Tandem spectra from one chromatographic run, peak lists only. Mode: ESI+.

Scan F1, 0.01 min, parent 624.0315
[331.9530, 2]
[393.9684, 3]
[413.9756, 2]
[415.9713, 2]
[455.9882, 2]
[475.9921, 3]
[477.9898, 7]
[540.0046, 14]
[541.0079, 2]
[558.0158, 5]
[622.0288, 100]
[624.0311, 3]

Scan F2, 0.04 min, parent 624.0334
[393.9699, 3]
[413.9773, 2]
[455.9848, 3]
[475.9914, 3]
[477.9874, 5]
[540.0035, 13]
[558.0169, 4]
[622.0279, 100]
[624.0315, 2]

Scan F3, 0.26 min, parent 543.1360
[108.0915, 6]
[196.8745, 11]
[200.0455, 7]
[201.9376, 9]
[240.0213, 7]
[245.0517, 10]
[246.0528, 9]
[267.0463, 6]
[275.0745, 7]
[280.0941, 6]
[302.0176, 6]
[305.0768, 11]
[340.9531, 8]
[348.0566, 6]
[365.0677, 11]
[365.1067, 25]
[366.1018, 10]
[380.9818, 7]
[381.0820, 54]
[383.0731, 11]
[541.1875, 12]
[543.1341, 100]

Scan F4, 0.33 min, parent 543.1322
[126.0657, 4]
[138.0611, 4]
[196.8689, 4]
[201.0531, 4]
[245.0469, 11]
[246.0502, 5]
[275.0638, 4]
[279.0506, 4]
[286.9991, 4]
[302.0986, 4]
[306.0744, 4]
[363.0683, 6]
[365.1026, 36]
[366.0926, 4]
[366.1174, 7]
[367.1237, 5]
[379.1150, 4]
[381.0818, 45]
[382.0842, 8]
[383.0749, 8]
[541.1632, 6]
[543.1304, 100]

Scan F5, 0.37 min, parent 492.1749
[102.0530, 4]
[104.0521, 24]
[133.0311, 48]
[134.0361, 3]
[135.0244, 3]
[150.0577, 100]
[151.0604, 7]
[152.0557, 4]
[365.1017, 3]

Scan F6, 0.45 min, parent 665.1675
[182.0783, 5]
[245.0518, 4]
[290.9169, 4]
[306.1231, 5]
[306.9018, 5]
[321.0967, 6]
[323.0420, 5]
[324.0049, 4]
[325.1021, 5]
[327.1346, 4]
[365.1042, 30]
[366.1058, 4]
[381.0762, 9]
[437.1706, 4]
[454.1055, 4]
[473.0662, 5]
[513.1255, 5]
[515.1370, 4]
[527.1765, 6]
[622.0369, 10]
[662.2775, 5]
[665.1687, 100]

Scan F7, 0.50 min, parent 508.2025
[103.0540, 3]
[120.0804, 67]
[121.0834, 9]
[131.0494, 4]
[145.0485, 2]
[149.0593, 6]
[150.0552, 2]
[166.0524, 4]
[166.0863, 100]
[167.0888, 11]
[168.0853, 3]
[203.0517, 2]
[365.1050, 2]

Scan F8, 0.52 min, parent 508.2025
[103.0534, 5]
[107.0457, 3]
[120.0800, 77]
[121.0831, 10]
[131.0485, 5]
[149.0603, 7]
[150.0620, 3]
[166.0536, 4]
[166.0858, 100]
[167.0893, 11]
[265.0854, 2]
[493.2817, 4]

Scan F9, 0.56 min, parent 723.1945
[365.1053, 11]
[381.0792, 100]
[382.0846, 18]
[383.0790, 11]

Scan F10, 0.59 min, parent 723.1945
[365.1051, 13]
[381.0792, 100]
[382.0832, 13]
[383.0793, 11]

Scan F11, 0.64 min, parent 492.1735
[102.0551, 7]
[104.0518, 23]
[105.0537, 3]
[130.0492, 4]
[133.0316, 36]
[134.0358, 3]
[135.0281, 2]
[145.0555, 2]
[147.1128, 3]
[148.0589, 11]
[150.0578, 100]
[151.0596, 6]
[152.0547, 5]
[243.1689, 2]
[260.1003, 2]
[310.1269, 2]
[314.1233, 2]
[365.1047, 2]
[433.1112, 2]

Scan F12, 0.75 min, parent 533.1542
[127.0379, 39]
[132.1002, 100]
[145.0502, 29]
[182.0730, 30]
[183.0764, 40]
[188.0688, 39]
[189.0692, 31]
[189.1201, 46]
[191.0399, 61]
[200.0420, 33]
[205.0651, 37]
[210.0896, 31]
[220.1196, 46]
[229.0946, 37]
[230.0953, 31]
[273.1443, 29]
[281.0674, 29]
[311.1110, 39]
[333.1121, 38]
[365.1083, 36]
[366.1141, 29]
[381.1157, 30]

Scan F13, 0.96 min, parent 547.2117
[118.0636, 3]
[144.0805, 5]
[146.0594, 17]
[159.0908, 5]
[188.0700, 100]
[189.0732, 14]
[190.0742, 2]
[205.0964, 24]
[206.0985, 5]
[327.1183, 2]

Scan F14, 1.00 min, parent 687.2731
[132.0791, 2]
[137.0612, 3]
[144.0784, 4]
[146.0600, 11]
[159.0884, 4]
[163.0594, 2]
[164.0343, 4]
[165.0405, 2]
[188.0693, 100]
[189.0721, 15]
[205.0956, 40]
[206.1013, 8]
[246.0693, 3]
[261.1547, 2]
[283.0638, 2]
[285.1114, 2]
[345.1855, 2]
[346.1381, 3]
[347.1208, 3]
[365.1028, 4]
[527.1537, 4]
[623.0245, 3]

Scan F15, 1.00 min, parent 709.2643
[125.0552, 4]
[132.0773, 5]
[136.0657, 5]
[146.0587, 16]
[188.0690, 100]
[189.0732, 14]
[203.0539, 6]
[205.0962, 37]
[206.1018, 8]
[293.1073, 4]
[295.1903, 4]
[323.0449, 4]
[340.0429, 3]
[346.0883, 4]
[347.1274, 7]
[365.1090, 8]
[397.0431, 4]
[503.1190, 4]
[505.1701, 5]
[520.2755, 3]
[547.2081, 4]
[622.0288, 18]

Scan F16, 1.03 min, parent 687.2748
[118.0614, 5]
[132.0809, 8]
[136.0797, 6]
[146.0585, 19]
[163.0608, 10]
[164.0344, 10]
[188.0696, 100]
[189.0714, 18]
[190.0774, 7]
[197.1297, 6]
[201.1148, 6]
[205.0970, 52]
[206.1018, 8]
[257.0920, 6]
[283.1028, 5]
[347.1241, 6]
[365.1054, 8]
[402.1156, 5]
[431.2148, 5]
[440.2212, 6]
[527.1586, 15]
[557.1836, 5]

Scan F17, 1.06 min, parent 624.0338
[188.0699, 4]
[331.9534, 3]
[393.9711, 3]
[455.9865, 2]
[475.9913, 3]
[477.9879, 6]
[540.0050, 15]
[558.0167, 4]
[622.0289, 100]
[624.0338, 3]

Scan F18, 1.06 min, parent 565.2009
[144.0792, 3]
[146.0589, 14]
[159.0910, 5]
[170.0586, 2]
[188.0695, 100]
[189.0733, 15]
[190.0743, 3]
[205.0965, 25]
[206.0984, 6]
[383.0959, 2]

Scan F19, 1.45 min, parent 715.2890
[120.0800, 29]
[121.0836, 6]
[130.0496, 5]
[149.0567, 4]
[166.0855, 93]
[167.0887, 9]
[186.0897, 4]
[232.0980, 5]
[233.0966, 2]
[249.1202, 3]
[278.1001, 16]
[279.1039, 3]
[295.1288, 100]
[296.1306, 13]
[297.1310, 3]
[317.1168, 2]

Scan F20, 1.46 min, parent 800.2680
[120.0803, 22]
[121.0824, 2]
[130.0477, 5]
[131.0465, 2]
[166.0856, 77]
[167.0895, 7]
[176.0689, 8]
[186.0914, 3]
[232.0974, 6]
[249.1244, 2]
[277.1167, 2]
[278.1035, 10]
[279.0963, 4]
[295.1283, 100]
[296.1319, 19]
[297.1279, 7]
[363.1647, 3]
[378.0971, 2]
[443.1495, 2]
[622.0283, 5]

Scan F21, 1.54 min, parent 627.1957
[120.0803, 22]
[121.0829, 16]
[129.0664, 10]
[158.9999, 11]
[166.0853, 76]
[167.0898, 11]
[204.0296, 24]
[222.0430, 15]
[278.0988, 23]
[287.0640, 10]
[295.1246, 36]
[305.0796, 10]
[315.0805, 16]
[333.0729, 69]
[334.0824, 18]
[351.0872, 100]
[352.0822, 17]
[353.0864, 11]
[399.1122, 10]
[498.1557, 19]
[624.0292, 18]
[625.0289, 14]

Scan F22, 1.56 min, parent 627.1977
[120.0791, 50]
[166.0860, 82]
[167.0915, 32]
[167.9949, 21]
[169.0680, 23]
[178.0564, 20]
[222.0436, 24]
[232.0930, 19]
[278.1024, 40]
[279.1034, 19]
[288.0528, 19]
[295.1268, 95]
[296.1331, 23]
[333.0761, 85]
[334.0780, 18]
[351.0855, 100]
[352.0815, 27]
[369.0980, 18]
[369.1358, 24]
[624.0400, 52]
[625.0298, 27]
[627.1988, 34]

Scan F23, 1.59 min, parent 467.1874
[120.0770, 11]
[148.0525, 10]
[163.0583, 8]
[166.0863, 9]
[170.0552, 6]
[177.0532, 7]
[204.0340, 7]
[204.0751, 7]
[209.0780, 7]
[210.1070, 11]
[236.0887, 6]
[268.1411, 7]
[284.0962, 8]
[301.1422, 6]
[304.0449, 8]
[317.1229, 9]
[333.0840, 6]
[336.1749, 7]
[347.1234, 7]
[410.1734, 7]
[449.1721, 9]
[467.1853, 100]

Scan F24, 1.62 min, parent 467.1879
[110.0703, 6]
[145.0466, 7]
[166.0891, 6]
[174.1144, 5]
[177.0534, 5]
[181.0514, 5]
[261.1168, 5]
[287.1126, 7]
[288.1338, 5]
[295.1291, 5]
[303.0951, 5]
[317.1173, 14]
[321.1555, 6]
[324.1323, 7]
[365.1374, 6]
[386.1149, 6]
[421.1857, 6]
[447.1826, 5]
[449.1685, 10]
[450.0917, 5]
[465.1845, 7]
[467.1877, 100]

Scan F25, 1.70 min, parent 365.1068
[112.0831, 31]
[120.0792, 88]
[146.0636, 24]
[152.0679, 23]
[158.1191, 22]
[158.9966, 21]
[163.0735, 30]
[177.0787, 26]
[181.0525, 35]
[185.0455, 26]
[188.0675, 26]
[197.0530, 20]
[203.0539, 86]
[211.0843, 25]
[213.0189, 20]
[221.1017, 23]
[231.0549, 27]
[260.1185, 19]
[305.1794, 23]
[321.2091, 23]
[363.2346, 21]
[365.1063, 100]

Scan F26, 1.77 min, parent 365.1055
[56.9235, 21]
[120.0825, 56]
[127.0955, 20]
[129.1000, 32]
[130.0824, 23]
[143.1178, 20]
[146.0587, 22]
[148.0670, 19]
[150.0562, 24]
[152.0834, 23]
[154.0461, 22]
[156.0706, 24]
[158.9944, 21]
[166.0838, 34]
[181.0547, 24]
[185.0405, 52]
[188.0694, 40]
[203.0524, 53]
[205.0457, 20]
[262.0685, 19]
[363.1562, 19]
[365.1021, 100]

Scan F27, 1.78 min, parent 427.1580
[109.0667, 31]
[114.0631, 19]
[135.0775, 16]
[145.0302, 16]
[147.0419, 17]
[159.0814, 26]
[159.1144, 20]
[161.0933, 17]
[175.0775, 21]
[177.0538, 27]
[187.1109, 46]
[202.0849, 17]
[203.1022, 18]
[219.0181, 16]
[229.1237, 28]
[247.1282, 40]
[264.0166, 17]
[265.1402, 87]
[266.1507, 20]
[278.1090, 16]
[425.1988, 19]
[427.1552, 100]

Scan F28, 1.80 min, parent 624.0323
[393.9716, 3]
[413.9751, 2]
[455.9838, 3]
[475.9924, 4]
[477.9897, 6]
[540.0049, 15]
[558.0153, 4]
[622.0282, 100]
[624.0309, 3]

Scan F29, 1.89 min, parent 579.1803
[110.0680, 8]
[166.0768, 10]
[196.0580, 10]
[201.0075, 10]
[225.1334, 8]
[236.0578, 13]
[255.0643, 100]
[256.0696, 12]
[275.1638, 9]
[276.1220, 9]
[285.0260, 11]
[285.0914, 19]
[293.1811, 8]
[297.0812, 8]
[317.0820, 21]
[371.2190, 10]
[384.1500, 8]
[417.1163, 21]
[437.1488, 8]
[447.1419, 10]
[468.1820, 7]
[579.1886, 67]

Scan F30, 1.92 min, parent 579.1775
[145.0923, 9]
[216.1352, 9]
[217.0860, 9]
[223.0271, 8]
[239.0838, 10]
[255.0634, 100]
[256.0707, 39]
[261.0996, 10]
[286.0080, 12]
[297.0699, 10]
[330.1156, 10]
[363.0924, 9]
[365.1105, 9]
[380.4454, 8]
[390.1570, 9]
[391.1365, 8]
[417.1166, 40]
[418.2334, 12]
[447.1478, 20]
[466.4783, 8]
[469.2679, 8]
[579.1840, 51]

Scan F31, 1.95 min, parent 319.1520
[114.0660, 9]
[129.1015, 10]
[132.0394, 10]
[134.0627, 15]
[139.0416, 9]
[144.0434, 11]
[146.0594, 10]
[147.0458, 10]
[164.0229, 9]
[164.0458, 10]
[172.0392, 11]
[188.0682, 21]
[230.0875, 12]
[231.0755, 49]
[233.1382, 12]
[243.0857, 9]
[248.1183, 10]
[257.0378, 10]
[259.1160, 31]
[277.1290, 100]
[284.1149, 11]
[302.1266, 27]

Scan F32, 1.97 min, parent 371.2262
[110.0718, 37]
[119.0463, 26]
[129.1012, 88]
[136.0510, 25]
[141.0170, 27]
[145.0299, 30]
[147.0432, 98]
[148.0472, 22]
[151.0344, 25]
[151.0729, 37]
[157.1307, 25]
[162.0559, 34]
[163.0379, 39]
[167.0889, 22]
[177.0497, 37]
[178.0580, 22]
[179.0689, 100]
[196.0725, 69]
[240.0779, 22]
[240.1300, 40]
[258.1410, 32]
[353.1438, 20]

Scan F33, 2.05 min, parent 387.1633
[105.0325, 10]
[125.0641, 17]
[129.1010, 15]
[145.0327, 22]
[147.0467, 28]
[177.0518, 15]
[179.0680, 17]
[185.0723, 20]
[189.0766, 15]
[206.0388, 15]
[207.0212, 17]
[208.0605, 10]
[225.0768, 20]
[256.0645, 18]
[260.1000, 14]
[271.1772, 12]
[279.0500, 10]
[283.1174, 13]
[307.1568, 11]
[370.1440, 12]
[383.0509, 12]
[387.1589, 100]

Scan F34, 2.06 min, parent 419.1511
[110.0673, 6]
[127.0472, 6]
[136.0710, 6]
[147.0426, 9]
[151.0382, 100]
[166.0607, 6]
[176.1186, 7]
[185.0811, 6]
[188.0669, 8]
[200.0741, 9]
[201.1261, 9]
[209.0871, 7]
[231.0638, 6]
[234.0641, 5]
[275.1182, 7]
[290.1146, 5]
[357.1485, 23]
[359.1390, 7]
[402.1659, 8]
[417.2052, 6]
[417.2395, 6]
[419.1510, 46]

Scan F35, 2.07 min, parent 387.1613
[110.9771, 10]
[127.0776, 15]
[129.0988, 12]
[145.0280, 11]
[147.0429, 37]
[156.0846, 15]
[172.1346, 10]
[173.1236, 14]
[175.1084, 10]
[191.0696, 16]
[193.0379, 12]
[202.0360, 10]
[209.0838, 12]
[217.0491, 14]
[233.0983, 10]
[271.1182, 18]
[316.0754, 10]
[326.1286, 10]
[340.1641, 11]
[343.1418, 12]
[385.2001, 11]
[387.1603, 100]

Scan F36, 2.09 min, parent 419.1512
[129.1018, 9]
[131.0934, 8]
[141.0155, 9]
[147.0416, 16]
[151.0379, 100]
[152.0427, 15]
[153.0508, 8]
[158.9973, 9]
[159.0921, 8]
[165.0492, 7]
[204.1036, 7]
[227.1178, 9]
[243.0535, 10]
[243.0851, 8]
[275.1085, 21]
[317.1151, 8]
[357.1471, 15]
[358.1507, 9]
[359.1328, 14]
[417.2062, 7]
[417.2433, 7]
[419.1509, 75]

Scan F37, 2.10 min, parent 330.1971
[107.0502, 13]
[116.0694, 18]
[126.0523, 22]
[132.0400, 12]
[146.0589, 11]
[153.0566, 14]
[156.0744, 100]
[158.0930, 16]
[167.1199, 14]
[173.1214, 15]
[175.0879, 12]
[183.1468, 12]
[185.1672, 22]
[187.1413, 13]
[195.1151, 14]
[198.0782, 12]
[199.1243, 12]
[201.1216, 16]
[215.1365, 18]
[219.0189, 31]
[255.0609, 16]
[312.1898, 15]

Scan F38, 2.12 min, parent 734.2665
[125.0588, 100]
[163.0304, 20]
[171.0726, 22]
[175.1171, 24]
[177.0541, 35]
[185.0768, 24]
[187.0569, 22]
[191.0522, 17]
[201.1188, 23]
[203.0916, 56]
[205.0705, 36]
[250.0692, 26]
[298.0959, 20]
[320.1149, 21]
[344.1585, 19]
[370.1073, 18]
[379.0878, 17]
[381.1176, 25]
[387.1655, 23]
[417.1434, 19]
[429.1427, 18]
[731.3624, 20]

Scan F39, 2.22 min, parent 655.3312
[177.0572, 5]
[218.0825, 4]
[229.2025, 5]
[251.0676, 5]
[259.0712, 3]
[265.0852, 31]
[266.0912, 6]
[285.1118, 4]
[286.0939, 4]
[289.1232, 4]
[309.1035, 4]
[356.1454, 4]
[464.2515, 8]
[465.2541, 6]
[476.2545, 4]
[492.1754, 4]
[493.2787, 25]
[494.2846, 5]
[626.3068, 7]
[638.2931, 4]
[638.3507, 4]
[655.3315, 100]

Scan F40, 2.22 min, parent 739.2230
[125.0568, 32]
[127.0372, 11]
[129.1009, 20]
[166.0908, 12]
[182.0531, 12]
[245.0819, 10]
[319.0084, 13]
[321.0891, 12]
[343.1007, 12]
[351.7130, 10]
[368.0983, 10]
[516.6776, 10]
[561.1741, 26]
[570.3202, 12]
[622.0219, 18]
[677.2233, 100]
[678.2255, 20]
[679.2282, 15]
[721.2036, 39]
[722.2250, 13]
[723.2313, 11]
[724.7303, 10]

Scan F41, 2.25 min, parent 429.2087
[110.0733, 11]
[114.0641, 11]
[129.1021, 20]
[130.0995, 12]
[131.0478, 11]
[136.0793, 13]
[141.0688, 14]
[151.0415, 13]
[157.1321, 14]
[163.0388, 12]
[163.0583, 11]
[166.0874, 11]
[197.1290, 20]
[213.1263, 11]
[227.0608, 11]
[237.0254, 10]
[265.1264, 12]
[295.0346, 11]
[341.2061, 12]
[353.1985, 11]
[385.1805, 10]
[429.2078, 100]

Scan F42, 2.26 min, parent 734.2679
[114.0666, 28]
[125.0589, 91]
[166.0892, 18]
[171.0759, 19]
[185.0818, 22]
[203.0897, 100]
[205.0683, 28]
[217.0852, 20]
[245.0790, 18]
[246.0788, 18]
[321.0770, 22]
[361.1954, 17]
[365.1038, 26]
[371.7270, 18]
[387.0892, 20]
[519.2165, 18]
[572.1990, 20]
[603.9532, 21]
[605.1668, 17]
[645.0121, 20]
[654.0775, 17]
[732.2903, 24]

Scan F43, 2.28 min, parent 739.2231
[125.0593, 19]
[177.0557, 12]
[217.0798, 9]
[375.0806, 13]
[396.1367, 8]
[429.1241, 9]
[453.0833, 8]
[455.8963, 8]
[522.1932, 8]
[528.5019, 8]
[545.1819, 13]
[561.1769, 15]
[579.1849, 15]
[622.0184, 13]
[622.1956, 11]
[644.0151, 10]
[677.2255, 100]
[678.2300, 25]
[679.2322, 11]
[721.2104, 27]
[722.2233, 14]
[739.2179, 16]

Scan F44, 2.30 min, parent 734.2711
[114.0641, 14]
[125.0590, 100]
[129.1081, 14]
[143.0679, 19]
[185.0805, 14]
[203.0918, 94]
[205.0664, 20]
[217.0813, 39]
[218.0767, 16]
[229.1199, 17]
[245.0741, 25]
[258.1048, 15]
[297.0714, 14]
[374.1222, 16]
[445.1333, 14]
[513.0904, 15]
[624.2726, 16]
[644.0243, 17]
[676.6757, 14]
[677.2151, 17]
[719.2227, 14]
[732.3862, 16]

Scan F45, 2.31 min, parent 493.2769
[120.0551, 18]
[129.1012, 41]
[135.0422, 19]
[136.0727, 17]
[155.1160, 17]
[173.0899, 36]
[175.1166, 31]
[176.0777, 17]
[214.1795, 17]
[221.0286, 20]
[249.1184, 19]
[265.0852, 38]
[265.1514, 22]
[281.1320, 19]
[295.1203, 18]
[311.1010, 17]
[333.6729, 19]
[369.1493, 29]
[383.2007, 19]
[476.2613, 21]
[490.1535, 18]
[493.2817, 100]

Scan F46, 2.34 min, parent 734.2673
[110.0688, 17]
[114.0615, 15]
[125.0591, 81]
[126.0601, 17]
[143.0712, 19]
[163.0592, 18]
[181.0520, 17]
[199.0660, 16]
[203.0923, 100]
[204.0936, 33]
[204.1321, 20]
[205.0777, 17]
[213.0836, 19]
[217.0801, 26]
[226.1168, 17]
[234.1114, 18]
[245.0762, 16]
[268.0807, 16]
[310.1487, 19]
[365.1007, 21]
[374.1171, 15]
[731.3810, 16]

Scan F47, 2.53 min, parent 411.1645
[110.0709, 35]
[114.0613, 15]
[127.0388, 24]
[129.1002, 17]
[136.0753, 23]
[137.0595, 19]
[147.1086, 18]
[155.0802, 16]
[156.0757, 23]
[181.0951, 17]
[187.0727, 24]
[187.1408, 18]
[203.0507, 58]
[217.1130, 18]
[229.1655, 19]
[231.0974, 28]
[237.1250, 17]
[251.1500, 16]
[252.1168, 20]
[286.0218, 16]
[409.1102, 19]
[411.1591, 100]

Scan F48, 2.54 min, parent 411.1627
[103.0384, 23]
[110.0728, 34]
[124.9946, 15]
[127.0378, 31]
[129.1019, 33]
[131.0525, 23]
[133.1019, 17]
[136.0743, 21]
[156.0772, 32]
[159.0779, 15]
[169.0978, 20]
[184.0739, 43]
[195.1218, 16]
[197.0331, 15]
[203.0515, 71]
[204.0500, 22]
[212.1257, 22]
[230.1391, 18]
[269.1264, 19]
[333.0625, 15]
[409.1026, 16]
[411.1596, 100]

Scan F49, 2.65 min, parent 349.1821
[125.0598, 4]
[147.0450, 5]
[155.0669, 5]
[159.0958, 6]
[163.0403, 6]
[182.0991, 5]
[188.0395, 4]
[188.0723, 4]
[193.0755, 6]
[211.0884, 6]
[212.1041, 5]
[219.0901, 5]
[222.0796, 5]
[254.0790, 6]
[257.0911, 4]
[283.1092, 4]
[301.1162, 8]
[311.1043, 11]
[312.1098, 4]
[329.1106, 7]
[347.1262, 7]
[349.1835, 100]

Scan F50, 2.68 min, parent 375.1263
[119.0466, 30]
[120.0802, 28]
[129.1000, 32]
[131.0844, 32]
[134.0676, 25]
[147.0419, 28]
[151.0448, 20]
[156.0762, 22]
[171.1117, 20]
[175.0807, 19]
[180.0789, 27]
[181.0494, 26]
[191.0872, 23]
[199.0919, 37]
[224.0652, 22]
[241.1033, 20]
[281.0921, 25]
[283.1011, 21]
[304.1297, 21]
[358.2006, 24]
[373.1990, 25]
[375.1253, 100]

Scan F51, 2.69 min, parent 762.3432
[110.0689, 5]
[127.0384, 5]
[147.0436, 78]
[148.0472, 8]
[204.1025, 25]
[218.1160, 6]
[274.1911, 6]
[366.1534, 17]
[383.1805, 5]
[411.1595, 10]
[413.1975, 6]
[436.2404, 15]
[437.2328, 9]
[454.2509, 20]
[455.2539, 8]
[558.3019, 5]
[573.2863, 6]
[600.2902, 24]
[601.2933, 9]
[745.3283, 7]
[760.3638, 7]
[762.3412, 100]

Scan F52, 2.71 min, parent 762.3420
[145.0486, 7]
[147.0432, 83]
[148.0478, 7]
[200.1013, 6]
[204.1021, 30]
[366.1560, 17]
[393.6878, 6]
[411.1588, 18]
[412.1693, 7]
[413.1707, 10]
[436.2422, 15]
[437.2381, 8]
[454.2525, 19]
[455.2506, 8]
[480.2422, 7]
[526.2566, 7]
[600.2892, 20]
[601.2944, 11]
[745.3187, 9]
[746.3240, 7]
[746.3553, 6]
[762.3400, 100]

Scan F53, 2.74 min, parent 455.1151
[129.1041, 6]
[143.1174, 4]
[149.0206, 15]
[167.0721, 4]
[182.0789, 3]
[185.0430, 7]
[209.0879, 4]
[213.0924, 3]
[233.1265, 3]
[267.0822, 6]
[311.0750, 15]
[312.0810, 4]
[329.0839, 35]
[330.0879, 6]
[331.0881, 3]
[353.0808, 5]
[354.0896, 3]
[380.0888, 4]
[393.1111, 16]
[395.0970, 19]
[396.0967, 3]
[455.1148, 100]

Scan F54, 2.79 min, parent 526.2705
[104.0527, 30]
[122.0710, 11]
[129.0641, 16]
[129.1018, 100]
[130.1018, 20]
[142.0580, 13]
[146.0613, 26]
[174.0557, 18]
[186.1213, 26]
[187.0388, 15]
[191.0994, 13]
[195.1078, 12]
[213.0836, 12]
[240.1351, 21]
[243.0944, 12]
[271.0600, 12]
[302.1189, 12]
[302.1823, 12]
[324.1579, 11]
[327.1990, 14]
[377.1234, 11]
[448.2422, 12]

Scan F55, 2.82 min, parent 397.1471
[98.9738, 22]
[110.0702, 22]
[120.0804, 53]
[129.0642, 23]
[129.0998, 39]
[141.1031, 24]
[147.0417, 23]
[169.1354, 27]
[173.0723, 22]
[187.1061, 33]
[189.0724, 22]
[199.1807, 54]
[216.0822, 26]
[227.1024, 25]
[227.1781, 32]
[234.0866, 25]
[243.0908, 27]
[244.1350, 22]
[377.1826, 22]
[384.1833, 26]
[395.1871, 21]
[397.1458, 100]

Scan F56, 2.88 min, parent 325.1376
[129.0989, 14]
[130.0518, 14]
[145.0289, 18]
[147.0424, 23]
[147.0862, 16]
[164.9822, 13]
[166.0916, 18]
[170.0754, 14]
[173.0680, 18]
[175.0834, 16]
[176.0953, 13]
[180.0644, 14]
[181.0509, 13]
[183.1151, 22]
[184.0723, 17]
[185.0689, 17]
[188.1097, 17]
[191.0819, 100]
[192.0866, 29]
[233.0827, 15]
[271.1008, 16]
[325.1393, 15]

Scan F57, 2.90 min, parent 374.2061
[104.0525, 9]
[129.1008, 25]
[137.0593, 8]
[146.0641, 36]
[157.1030, 7]
[159.0748, 11]
[172.0870, 23]
[174.0555, 8]
[198.0644, 10]
[216.0755, 12]
[227.0821, 7]
[232.0963, 10]
[241.0772, 7]
[243.0873, 100]
[243.1483, 7]
[275.2053, 13]
[291.1599, 17]
[293.0804, 12]
[295.0944, 15]
[296.1023, 9]
[321.0763, 17]
[359.1437, 7]

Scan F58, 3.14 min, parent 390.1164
[105.0306, 70]
[110.0712, 52]
[114.0671, 26]
[120.0796, 43]
[129.0994, 22]
[131.0471, 21]
[137.0572, 22]
[143.0822, 20]
[151.0836, 21]
[156.0765, 30]
[163.0386, 29]
[166.0609, 21]
[176.1187, 21]
[179.0697, 39]
[185.0951, 22]
[195.1019, 22]
[224.0511, 20]
[228.0641, 76]
[263.1440, 22]
[269.1591, 22]
[387.1885, 20]
[390.1156, 100]

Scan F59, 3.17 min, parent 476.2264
[102.0496, 2]
[110.0705, 3]
[116.0694, 3]
[136.0752, 5]
[145.0292, 7]
[149.0591, 2]
[167.0759, 2]
[175.1176, 3]
[177.0515, 13]
[181.0513, 2]
[187.0727, 2]
[199.1418, 3]
[206.0551, 6]
[221.0801, 100]
[222.0832, 16]
[223.0851, 2]
[226.1562, 2]
[231.1075, 2]
[279.1321, 3]
[417.1529, 5]
[418.1612, 4]
[476.2248, 3]

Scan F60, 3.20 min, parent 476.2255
[110.0694, 8]
[120.0790, 5]
[129.1004, 7]
[136.0756, 9]
[149.0555, 4]
[171.1453, 4]
[177.0547, 19]
[181.0587, 5]
[185.0960, 4]
[187.1452, 6]
[192.1019, 4]
[207.0625, 8]
[212.1034, 4]
[221.0805, 100]
[222.0837, 21]
[223.0876, 4]
[249.1092, 8]
[253.1051, 4]
[254.1082, 5]
[417.1617, 7]
[473.2055, 4]
[476.2270, 4]

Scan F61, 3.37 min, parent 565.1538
[177.0538, 44]
[295.0591, 30]
[307.0584, 24]
[325.0701, 51]
[337.0695, 46]
[349.0702, 39]
[355.0801, 29]
[379.0801, 100]
[380.0826, 23]
[391.0784, 48]
[397.0909, 28]
[409.0914, 75]
[410.0939, 24]
[427.1015, 44]
[433.0929, 25]
[439.1039, 30]
[445.0956, 28]
[451.1016, 25]
[457.1093, 23]
[493.1118, 31]
[511.1212, 39]
[529.1337, 24]

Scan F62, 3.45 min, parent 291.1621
[91.0542, 23]
[98.0600, 19]
[138.0561, 19]
[156.0144, 19]
[157.1094, 27]
[164.0671, 19]
[165.0197, 35]
[174.0263, 62]
[175.0371, 28]
[176.1044, 23]
[177.0454, 18]
[201.0563, 26]
[217.0643, 26]
[218.0768, 19]
[250.0616, 24]
[255.0704, 45]
[258.1237, 21]
[262.0609, 18]
[263.0666, 30]
[267.0996, 21]
[278.0565, 100]
[279.0578, 21]

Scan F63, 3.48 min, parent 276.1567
[98.0573, 23]
[103.0630, 12]
[114.1003, 13]
[131.1275, 23]
[136.0748, 14]
[143.0473, 17]
[171.0428, 22]
[180.0912, 11]
[190.0824, 17]
[191.0884, 15]
[207.0770, 27]
[209.0960, 11]
[219.0803, 28]
[223.0735, 12]
[235.0733, 30]
[237.0890, 23]
[247.0760, 35]
[248.0878, 16]
[263.0697, 100]
[264.0722, 15]
[265.0860, 51]
[266.0883, 13]

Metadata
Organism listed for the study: Mus musculus
Mass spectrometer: maXis
Preparation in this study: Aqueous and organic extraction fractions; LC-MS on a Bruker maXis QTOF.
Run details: extract: aqueous; material: chow diet
Dataset: Mouse dataset
MassIVE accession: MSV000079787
